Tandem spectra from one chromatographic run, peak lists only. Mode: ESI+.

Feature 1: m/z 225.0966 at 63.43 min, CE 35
Mz = np.array([104.9063, 147.1293, 148.9958, 164.9666, 179.0763, 182.9410, 183.9408, 189.1264, 197.0905, 206.9702, 208.1460, 209.0486])
intensity = np.array([5, 5, 4, 13, 16, 9, 24, 15, 18, 100, 8, 25])

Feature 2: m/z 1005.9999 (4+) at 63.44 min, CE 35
Mz = np.array([519.4067, 915.2402, 918.9807, 928.6602, 948.2114, 985.6647, 986.3662, 987.3242, 1079.2755, 1080.2305, 1081.4353, 1087.8794, 1092.0575, 1130.7787, 1169.4751, 1170.1115, 1219.2911, 1371.8809])
intensity = np.array([24, 21, 28, 20, 45, 50, 25, 24, 33, 21, 100, 23, 40, 43, 35, 21, 25, 38])

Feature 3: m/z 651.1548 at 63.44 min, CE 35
Mz = np.array([271.0114, 272.0810, 434.0867, 519.2439, 520.2173, 566.1508])
intensity = np.array([89, 100, 5, 26, 77, 8])

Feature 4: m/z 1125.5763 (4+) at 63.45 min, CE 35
Mz = np.array([600.0667, 656.6558, 657.4881, 705.5647, 713.2010, 714.1578, 715.0277, 870.1643, 1023.9790, 1024.6113, 1379.3031, 1380.0006, 1427.9344, 1534.4913, 1535.0936, 1535.7194, 1536.4349, 1593.0919])
intensity = np.array([7, 10, 19, 7, 8, 36, 10, 7, 25, 13, 14, 8, 7, 9, 59, 100, 46, 8])

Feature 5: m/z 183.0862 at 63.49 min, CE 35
Mz = np.array([68.9454, 128.9868, 141.9895, 146.9285, 164.9893])
intensity = np.array([4, 10, 8, 55, 100])

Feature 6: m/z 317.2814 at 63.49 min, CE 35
Mz = np.array([245.2926, 263.2676, 281.2393, 299.2052])
intensity = np.array([4, 9, 69, 100])

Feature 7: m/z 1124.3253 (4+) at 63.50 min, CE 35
Mz = np.array([656.8901, 704.9583, 705.7687, 713.4482, 714.5048, 762.8043, 1023.8510, 1024.6899, 1061.9094, 1249.3176, 1378.5084, 1379.4471, 1426.7955, 1427.6852, 1534.5278, 1535.2936, 1536.0094, 1591.8503])
intensity = np.array([30, 7, 5, 49, 34, 8, 33, 6, 5, 7, 14, 21, 10, 14, 89, 100, 53, 17])

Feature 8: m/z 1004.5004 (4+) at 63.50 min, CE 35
Mz = np.array([777.1600, 917.5101, 923.1865, 948.3167, 951.1718, 964.9573, 985.6682, 986.5588, 1045.1193, 1079.0085, 1080.3190, 1081.2069, 1092.7808, 1169.1503, 1176.6515, 1215.9656, 1218.4404, 1228.2644])
intensity = np.array([34, 83, 52, 66, 29, 36, 95, 100, 49, 33, 32, 89, 56, 53, 36, 36, 37, 44])

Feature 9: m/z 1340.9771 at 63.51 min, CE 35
Mz = np.array([494.9750, 611.2474, 628.4675, 629.1882, 776.1145, 777.1842, 1044.6536, 1045.3994, 1046.1663, 1079.4729, 1081.6384, 1130.5278, 1131.1790, 1176.4211, 1177.2549, 1215.0352, 1215.7053, 1277.3879])
intensity = np.array([19, 25, 22, 31, 17, 100, 54, 40, 21, 40, 29, 19, 58, 28, 39, 28, 80, 33])

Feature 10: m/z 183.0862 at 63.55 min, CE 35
Mz = np.array([129.0049, 141.9281, 146.9792, 164.9581])
intensity = np.array([10, 10, 60, 100])

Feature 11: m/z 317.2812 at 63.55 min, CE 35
Mz = np.array([263.2880, 281.2618, 299.1924])
intensity = np.array([7, 72, 100])

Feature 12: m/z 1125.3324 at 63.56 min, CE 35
Mz = np.array([599.6689, 600.3269, 648.1878, 656.4100, 657.3044, 658.0237, 704.5153, 705.6522, 713.7439, 714.4594, 715.4678, 746.1385, 746.8354, 869.5476, 870.7971, 989.7722, 1023.9603, 1062.0186])
intensity = np.array([20, 10, 8, 34, 30, 9, 20, 9, 80, 77, 18, 9, 10, 18, 13, 8, 100, 11])

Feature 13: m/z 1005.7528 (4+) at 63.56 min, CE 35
Mz = np.array([733.2576, 786.5522, 843.3356, 873.0272, 918.4268, 921.4425, 929.3925, 969.2778, 985.9775, 1081.1720, 1082.0404, 1091.4021, 1129.3774, 1130.8918, 1142.2311, 1169.5713, 1228.4270, 1265.4182])
intensity = np.array([22, 36, 17, 18, 27, 27, 17, 20, 50, 100, 21, 36, 15, 20, 34, 58, 62, 28])

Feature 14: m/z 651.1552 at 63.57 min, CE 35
Mz = np.array([271.0302, 272.1014, 432.9201, 434.1366, 476.0754, 519.2707, 520.2172, 566.1261])
intensity = np.array([100, 100, 4, 7, 7, 33, 76, 6])

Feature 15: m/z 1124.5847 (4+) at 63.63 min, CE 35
Mz = np.array([600.0992, 657.0862, 658.0505, 704.6910, 713.4227, 714.1638, 714.8844, 869.4335, 1023.8767, 1024.6119, 1061.9092, 1378.6166, 1379.4692, 1427.4224, 1534.4117, 1535.1401, 1536.0739, 1592.7770])
intensity = np.array([8, 23, 4, 5, 14, 32, 12, 5, 22, 10, 4, 4, 13, 7, 11, 100, 89, 9])

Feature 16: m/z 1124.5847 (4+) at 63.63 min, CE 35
Mz = np.array([656.0267, 656.8123, 657.5577, 704.8551, 713.7904, 714.4828, 869.8762, 1023.6346, 1024.2728, 1061.9150, 1378.9985, 1426.2441, 1427.7241, 1534.5654, 1535.5052, 1591.9784])
intensity = np.array([6, 10, 11, 6, 21, 8, 4, 13, 8, 5, 10, 4, 4, 55, 100, 10])

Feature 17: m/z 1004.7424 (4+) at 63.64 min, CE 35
Mz = np.array([695.1788, 730.7711, 777.2917, 843.2504, 948.0681, 986.0421, 987.2119, 1081.1416, 1081.9663, 1091.4879, 1092.6145, 1129.1353, 1130.2490, 1131.3119, 1150.1320, 1228.1083, 1370.4099, 1371.1935])
intensity = np.array([56, 29, 24, 25, 45, 100, 41, 88, 25, 26, 30, 49, 21, 33, 20, 22, 28, 45])

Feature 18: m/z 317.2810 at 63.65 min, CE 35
Mz = np.array([263.2595, 281.2081, 299.2278])
intensity = np.array([9, 61, 100])

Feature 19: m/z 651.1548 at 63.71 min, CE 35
Mz = np.array([271.0285, 433.1037, 519.0742])
intensity = np.array([100, 6, 60])

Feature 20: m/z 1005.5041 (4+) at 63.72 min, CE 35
Mz = np.array([695.2496, 782.0121, 843.1270, 895.0917, 916.3726, 917.8463, 918.8652, 947.9080, 969.1995, 987.0610, 988.0647, 1079.4508, 1081.3844, 1091.7986, 1093.4028, 1141.8547, 1168.9639, 1199.4521])
intensity = np.array([55, 47, 41, 43, 37, 100, 41, 68, 59, 85, 40, 59, 74, 75, 40, 51, 37, 59])

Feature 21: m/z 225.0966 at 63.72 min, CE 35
Mz = np.array([146.8971, 165.1250, 166.9443, 179.1145, 183.0337, 183.9956, 189.1069, 193.0908, 197.0588, 206.9930, 208.0736, 209.1012])
intensity = np.array([6, 10, 7, 12, 11, 29, 8, 4, 14, 100, 9, 26])

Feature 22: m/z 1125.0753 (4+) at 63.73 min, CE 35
Mz = np.array([600.2501, 648.0236, 656.1370, 656.8820, 704.5226, 705.6130, 713.4560, 714.3523, 1023.9127, 1062.0016, 1378.9421, 1426.8165, 1428.9974, 1534.1857, 1534.9741, 1536.0143, 1536.9464])
intensity = np.array([4, 5, 6, 24, 9, 6, 19, 23, 29, 10, 10, 6, 5, 12, 100, 43, 4])

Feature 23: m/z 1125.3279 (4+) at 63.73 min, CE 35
Mz = np.array([600.0341, 656.7068, 657.4854, 705.3959, 713.7197, 714.4901, 746.4117, 869.8809, 1023.4435, 1024.1700, 1061.7957, 1379.1288, 1379.8021, 1427.8403, 1534.7184, 1535.6855, 1536.6368, 1592.1876])
intensity = np.array([5, 16, 6, 9, 31, 23, 4, 7, 9, 23, 5, 4, 10, 6, 45, 100, 9, 8])

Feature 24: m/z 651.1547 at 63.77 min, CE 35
Mz = np.array([271.0776, 433.0424, 519.0704, 565.1104])
intensity = np.array([100, 7, 63, 5])

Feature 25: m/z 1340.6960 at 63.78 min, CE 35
Mz = np.array([495.0835, 611.2092, 629.0918, 776.4208, 777.1647, 778.0077, 1044.0964, 1045.1803, 1079.3022, 1080.9111, 1081.6447, 1130.2935, 1131.0070, 1177.2350, 1178.2781, 1215.4155, 1228.3295, 1277.2264])
intensity = np.array([26, 26, 40, 39, 100, 24, 54, 91, 52, 26, 40, 56, 47, 53, 24, 86, 24, 51])

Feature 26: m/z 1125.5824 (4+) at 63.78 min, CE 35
Mz = np.array([656.4122, 657.2839, 713.7399, 714.4911, 1024.1273, 1062.3916, 1379.2522, 1380.0032, 1427.7484, 1534.8997, 1535.9501, 1592.5199])
intensity = np.array([5, 9, 16, 18, 16, 5, 5, 4, 5, 21, 100, 6])

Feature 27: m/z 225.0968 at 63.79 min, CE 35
Mz = np.array([104.9715, 147.0613, 164.9830, 179.1011, 184.0828, 189.1503, 197.0335, 207.0705, 208.1639, 209.0978])
intensity = np.array([6, 4, 14, 15, 19, 14, 14, 100, 11, 31])

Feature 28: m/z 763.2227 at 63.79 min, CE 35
Mz = np.array([271.1301, 375.1083, 433.3333, 519.1019, 531.0753, 539.0424, 587.1710, 600.5779, 601.2685, 615.2841, 622.1124, 680.4973, 717.3492, 718.8273, 719.4587, 731.1159, 745.1133, 746.9870])
intensity = np.array([100, 15, 13, 98, 15, 20, 18, 28, 17, 16, 15, 13, 14, 28, 49, 28, 34, 32])

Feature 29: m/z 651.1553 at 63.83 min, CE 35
Mz = np.array([271.0382, 433.1384, 519.1494, 565.0186])
intensity = np.array([100, 5, 63, 6])

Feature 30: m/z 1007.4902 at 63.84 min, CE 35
Mz = np.array([311.0673, 971.3909, 989.3105])
intensity = np.array([8, 4, 100])

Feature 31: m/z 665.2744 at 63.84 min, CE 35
Mz = np.array([259.1503, 267.2155, 271.2101, 273.1573, 305.2273, 325.2127, 341.1408, 365.1364, 393.0539, 407.3038, 485.1461, 517.1856, 529.2636, 589.2371, 615.2432, 632.5927, 633.2391, 647.2363])
intensity = np.array([14, 7, 18, 19, 5, 53, 9, 8, 12, 15, 6, 24, 10, 13, 22, 20, 100, 92])

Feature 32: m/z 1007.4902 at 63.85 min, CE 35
Mz = np.array([310.9999, 828.4369, 972.0177, 990.2161])
intensity = np.array([6, 6, 5, 100])

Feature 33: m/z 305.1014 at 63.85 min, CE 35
Mz = np.array([202.9887])
intensity = np.array([100])

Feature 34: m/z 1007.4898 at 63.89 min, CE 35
Mz = np.array([311.1141, 971.3737, 989.2688])
intensity = np.array([6, 6, 100])

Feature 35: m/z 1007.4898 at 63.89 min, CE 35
Mz = np.array([312.1245, 972.4546, 990.2185])
intensity = np.array([6, 7, 100])

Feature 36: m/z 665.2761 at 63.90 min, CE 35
Mz = np.array([257.1934, 259.1062, 271.2057, 273.2376, 315.2906, 325.3760, 341.2374, 347.1658, 365.3291, 393.0634, 407.0735, 485.1953, 517.2322, 529.1918, 589.2802, 615.3232, 633.1391, 647.2590])
intensity = np.array([4, 12, 9, 22, 5, 43, 6, 5, 12, 8, 21, 7, 18, 11, 18, 32, 100, 78])

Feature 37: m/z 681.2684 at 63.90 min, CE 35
Mz = np.array([271.1838, 286.0879, 301.1077, 325.2068, 405.2188, 463.1632, 533.2086, 549.1558, 587.2535, 595.1232, 605.2507, 631.0373, 637.3544, 645.1896, 649.1972, 653.2753, 662.4626, 663.1520])
intensity = np.array([13, 6, 77, 16, 34, 6, 11, 33, 6, 4, 8, 25, 10, 9, 18, 8, 20, 100])

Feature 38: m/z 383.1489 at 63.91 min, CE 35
Mz = np.array([161.0425, 199.1433, 239.0164, 291.2188, 308.9554, 323.0987, 325.3605, 337.0766, 350.9897, 364.2829, 365.2381])
intensity = np.array([9, 5, 7, 26, 8, 100, 8, 7, 6, 22, 42])

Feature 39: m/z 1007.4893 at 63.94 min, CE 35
Mz = np.array([311.2112, 827.2743, 859.1808, 971.3064, 988.6794, 989.3032])
intensity = np.array([7, 8, 6, 7, 25, 100])

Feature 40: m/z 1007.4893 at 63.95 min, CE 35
Mz = np.array([311.0948, 312.0009, 972.4741, 990.1448])
intensity = np.array([6, 4, 8, 100])

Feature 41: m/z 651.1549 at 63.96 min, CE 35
Mz = np.array([271.0641, 272.1418, 433.0646, 434.0686, 519.0219, 520.1927, 566.0672, 634.2123])
intensity = np.array([97, 97, 5, 5, 31, 100, 9, 4])

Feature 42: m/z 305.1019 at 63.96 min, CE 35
Mz = np.array([202.9889])
intensity = np.array([100])

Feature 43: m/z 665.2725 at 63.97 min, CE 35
Mz = np.array([259.1962, 267.1138, 271.1249, 273.1783, 305.2578, 325.3013, 341.1547, 365.1816, 393.1570, 407.2560, 485.1185, 517.2689, 529.2977, 589.2688, 615.2224, 632.6613, 633.2957, 647.1943])
intensity = np.array([13, 9, 12, 22, 6, 44, 11, 11, 7, 15, 7, 25, 21, 21, 28, 9, 100, 83])

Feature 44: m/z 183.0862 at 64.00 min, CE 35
Mz = np.array([128.9599, 141.9681, 146.9662, 164.9304])
intensity = np.array([11, 7, 61, 100])

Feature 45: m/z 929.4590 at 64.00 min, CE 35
Mz = np.array([645.3145, 677.3393, 749.4688, 767.2744, 875.3525, 893.4467])
intensity = np.array([6, 12, 8, 100, 4, 5])

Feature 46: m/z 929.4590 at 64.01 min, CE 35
Mz = np.array([646.4017, 678.4136, 750.4992, 767.4995, 768.3360, 876.5101, 894.3475])
intensity = np.array([5, 11, 8, 28, 100, 5, 8])

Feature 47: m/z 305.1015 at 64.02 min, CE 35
Mz = np.array([202.9576])
intensity = np.array([100])

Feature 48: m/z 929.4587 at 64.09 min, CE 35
Mz = np.array([645.4469, 677.3214, 749.2905, 767.3259, 875.5019, 893.3433])
intensity = np.array([7, 10, 8, 100, 5, 5])

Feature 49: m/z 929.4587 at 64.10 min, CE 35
Mz = np.array([646.4258, 678.5419, 750.4142, 767.3029, 768.3305, 876.4706, 894.4079])
intensity = np.array([6, 9, 7, 20, 100, 4, 6])

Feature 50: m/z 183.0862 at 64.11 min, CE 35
Mz = np.array([128.9724, 141.9253, 146.9476, 164.9828])
intensity = np.array([10, 8, 58, 100])

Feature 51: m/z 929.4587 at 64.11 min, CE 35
Mz = np.array([678.4766, 679.5074, 751.3349, 767.3940, 768.5519, 769.4700, 877.4563, 895.3884])
intensity = np.array([4, 9, 9, 10, 28, 100, 6, 6])

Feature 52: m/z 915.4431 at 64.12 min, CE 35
Mz = np.array([663.4094, 735.3041, 753.2040, 861.4136, 879.3762])
intensity = np.array([9, 9, 100, 4, 4])

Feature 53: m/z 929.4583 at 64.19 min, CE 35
Mz = np.array([645.3676, 677.3625, 749.3093, 767.3232, 875.3828, 893.3913])
intensity = np.array([6, 11, 9, 100, 5, 5])

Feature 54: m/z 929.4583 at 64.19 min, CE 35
Mz = np.array([646.3476, 677.5152, 678.4927, 750.3387, 767.5007, 768.3860, 876.3331, 894.3539])
intensity = np.array([7, 5, 11, 9, 36, 100, 7, 6])

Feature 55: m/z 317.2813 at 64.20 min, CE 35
Mz = np.array([263.2269, 281.2579, 299.2175])
intensity = np.array([9, 70, 100])

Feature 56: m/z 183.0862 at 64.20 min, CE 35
Mz = np.array([128.9922, 141.9151, 147.0083, 164.9882])
intensity = np.array([11, 7, 62, 100])

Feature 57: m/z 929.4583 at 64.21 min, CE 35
Mz = np.array([645.3173, 647.3862, 678.6104, 679.4819, 751.1641, 767.3841, 768.5363, 769.4039, 793.3559, 877.4289, 895.4319])
intensity = np.array([4, 5, 5, 8, 11, 9, 27, 100, 4, 7, 7])

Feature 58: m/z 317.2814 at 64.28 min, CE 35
Mz = np.array([263.1865, 281.2391, 299.2440])
intensity = np.array([8, 64, 100])

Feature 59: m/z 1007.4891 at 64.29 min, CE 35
Mz = np.array([311.0338, 988.6708, 989.3367])
intensity = np.array([6, 14, 100])

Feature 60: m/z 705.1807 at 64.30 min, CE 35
Mz = np.array([254.8919, 389.1754, 481.2306, 487.4163, 489.5232, 529.0783, 557.3369, 563.1959, 567.6282, 572.9440, 575.1940, 601.1336, 611.5363, 627.2690, 637.3068, 669.5532, 680.6696, 687.3109])
intensity = np.array([15, 25, 15, 12, 17, 23, 54, 18, 21, 10, 24, 12, 14, 22, 30, 17, 14, 100])

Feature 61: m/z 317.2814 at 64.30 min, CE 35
Mz = np.array([264.3038, 281.3416, 282.2866, 299.2320, 300.2701])
intensity = np.array([8, 38, 60, 50, 100])

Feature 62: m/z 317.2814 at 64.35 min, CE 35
Mz = np.array([263.3095, 281.2211, 299.2333])
intensity = np.array([8, 62, 100])

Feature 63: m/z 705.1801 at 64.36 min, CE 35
Mz = np.array([231.2340, 236.9846, 265.0746, 305.1549, 361.2695, 367.2174, 390.9004, 457.4735, 487.5037, 493.3076, 573.0891, 575.3525, 619.0485, 629.2847, 647.1204, 669.4213, 686.5400, 687.4434])
intensity = np.array([16, 20, 16, 21, 38, 45, 17, 14, 19, 15, 44, 28, 25, 15, 17, 17, 61, 100])

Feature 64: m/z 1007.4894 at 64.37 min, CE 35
Mz = np.array([519.2309, 845.2655, 969.7383, 989.2515])
intensity = np.array([6, 7, 7, 100])

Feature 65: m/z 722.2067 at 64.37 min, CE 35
Mz = np.array([298.9596, 317.3167, 338.3422, 345.2596, 449.2187, 477.0341, 523.3262, 541.1434, 559.1429, 585.2109, 625.1573, 633.2604, 640.2120, 660.1723, 681.6166, 697.8974, 703.1738, 704.5601])
intensity = np.array([8, 12, 7, 5, 6, 8, 7, 100, 16, 10, 9, 18, 13, 5, 12, 7, 10, 23])

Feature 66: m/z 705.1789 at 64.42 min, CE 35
Mz = np.array([385.0807, 475.3162, 487.2330, 532.3229, 541.1548, 547.3006, 584.9255, 591.4974, 610.3462, 616.8925, 633.3793, 659.0527, 660.4931, 662.2755, 669.0309, 682.4271, 686.4818, 687.3149])
intensity = np.array([34, 23, 49, 33, 28, 24, 43, 24, 46, 36, 39, 73, 27, 26, 48, 38, 44, 100])

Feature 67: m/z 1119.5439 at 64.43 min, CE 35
Mz = np.array([705.4243, 795.3043, 903.3630, 921.4246, 957.2982, 1083.4465])
intensity = np.array([6, 57, 7, 7, 100, 5])

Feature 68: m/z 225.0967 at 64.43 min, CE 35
Mz = np.array([105.0274, 146.9686, 165.0484, 167.0233, 179.0755, 182.7977, 183.9437, 189.0871, 195.0709, 197.0966, 206.9854, 208.1654, 209.0922])
intensity = np.array([5, 7, 13, 4, 16, 14, 23, 14, 7, 15, 100, 14, 24])

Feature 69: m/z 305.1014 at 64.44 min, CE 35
Mz = np.array([203.0039])
intensity = np.array([100])

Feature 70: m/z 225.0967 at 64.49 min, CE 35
Mz = np.array([105.1035, 146.9543, 151.0469, 164.9834, 179.0961, 182.9316, 183.9150, 189.0470, 197.0648, 207.0566, 208.0535, 209.1076])
intensity = np.array([6, 6, 5, 14, 13, 5, 24, 11, 13, 100, 10, 25])

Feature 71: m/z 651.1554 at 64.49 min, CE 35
Mz = np.array([271.0720, 272.0428, 434.0433, 519.1199, 520.1292, 566.1387])
intensity = np.array([100, 94, 10, 27, 90, 11])

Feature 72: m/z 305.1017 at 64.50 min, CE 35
Mz = np.array([202.9858])
intensity = np.array([100])

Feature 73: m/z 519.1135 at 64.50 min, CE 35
Mz = np.array([271.1123, 433.0969, 501.1332])
intensity = np.array([100, 19, 5])

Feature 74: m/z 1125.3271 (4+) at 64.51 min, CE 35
Mz = np.array([599.6868, 600.4315, 656.7469, 657.4487, 704.9028, 713.8671, 714.9261, 870.6649, 1023.8951, 1192.4087, 1379.3768, 1426.5553, 1427.4921, 1428.7015, 1534.3866, 1535.0402, 1535.8389, 1592.8300])
intensity = np.array([6, 7, 8, 12, 11, 46, 7, 6, 32, 5, 23, 5, 8, 4, 17, 60, 100, 12])

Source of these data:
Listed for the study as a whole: Petroselinum crispum, blank sample
Instrument: LTQ-FT (Thermo Fisher Scientific)
Sample: cultivar: Paramount; tissue: shoot; organism: Petroselinum crispum; treatment: greenhouse grown, 15N labeled
Study: LC-MS analysis of parsley
